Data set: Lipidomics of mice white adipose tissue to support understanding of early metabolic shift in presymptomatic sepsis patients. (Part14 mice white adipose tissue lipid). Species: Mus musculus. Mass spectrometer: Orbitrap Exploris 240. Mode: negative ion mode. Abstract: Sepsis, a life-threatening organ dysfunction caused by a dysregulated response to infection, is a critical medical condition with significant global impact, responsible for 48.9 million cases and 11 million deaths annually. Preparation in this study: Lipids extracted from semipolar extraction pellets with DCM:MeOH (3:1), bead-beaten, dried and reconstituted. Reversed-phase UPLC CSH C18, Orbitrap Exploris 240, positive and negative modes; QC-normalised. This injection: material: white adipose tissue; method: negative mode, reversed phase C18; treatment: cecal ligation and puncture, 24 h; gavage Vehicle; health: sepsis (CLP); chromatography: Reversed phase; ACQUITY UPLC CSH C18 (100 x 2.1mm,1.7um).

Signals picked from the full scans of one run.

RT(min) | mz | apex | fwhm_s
6.85 | 750.528 | 4.4e6 | 8
6.85 | 760.549 | 1.3e6 | 19
6.91 | 876.575 | 4.3e6 | 13
6.94 | 720.497 | 4.1e6 | 14
6.95 | 782.637 | 1.3e6 | 8
6.98 | 788.544 | 3.4e6 | 8
7.04 | 834.529 | 2.0e6 | 8
7.04 | 835.533 | 1.9e6 | 9
7.05 | 712.492 | 1.6e6 | 7
7.07 | 670.481 | 4.0e6 | 12
7.09 | 644.466 | 1.2e6 | 8
7.12 | 844.531 | 3.1e6 | 10
7.12 | 906.502 | 1.8e6 | 10
7.13 | 776.544 | 8.2e7 | 8
7.13 | 596.489 | 1.3e6 | 7
7.17 | 732.497 | 4.0e6 | 7
7.23 | 885.549 | 2.1e7 | 7
7.28 | 826.560 | 3.5e7 | 8
7.28 | 894.547 | 1.6e6 | 9
7.30 | 762.508 | 6.8e6 | 8
7.33 | 670.481 | 6.4e6 | 13
7.33 | 760.513 | 1.8e6 | 11
7.34 | 584.489 | 1.4e6 | 7
7.35 | 802.560 | 3.7e7 | 9
7.39 | 720.497 | 2.7e6 | 16
7.47 | 747.517 | 2.3e6 | 9
7.48 | 852.575 | 6.5e6 | 13
7.49 | 833.189 | 3.6e6 | 7
7.51 | 869.165 | 1.6e6 | 7
7.51 | 947.181 | 1.3e6 | 7
7.52 | 743.139 | 4.8e7 | 7
7.52 | 817.156 | 3.2e6 | 7
7.52 | 788.523 | 3.1e6 | 8
7.52 | 789.144 | 2.8e6 | 7
7.52 | 932.104 | 1.3e6 | 8
7.53 | 727.108 | 1.9e6 | 7
7.54 | 810.527 | 1.9e6 | 9
7.55 | 803.196 | 2.4e6 | 7
7.57 | 834.565 | 2.6e6 | 9
7.57 | 696.497 | 1.7e6 | 16
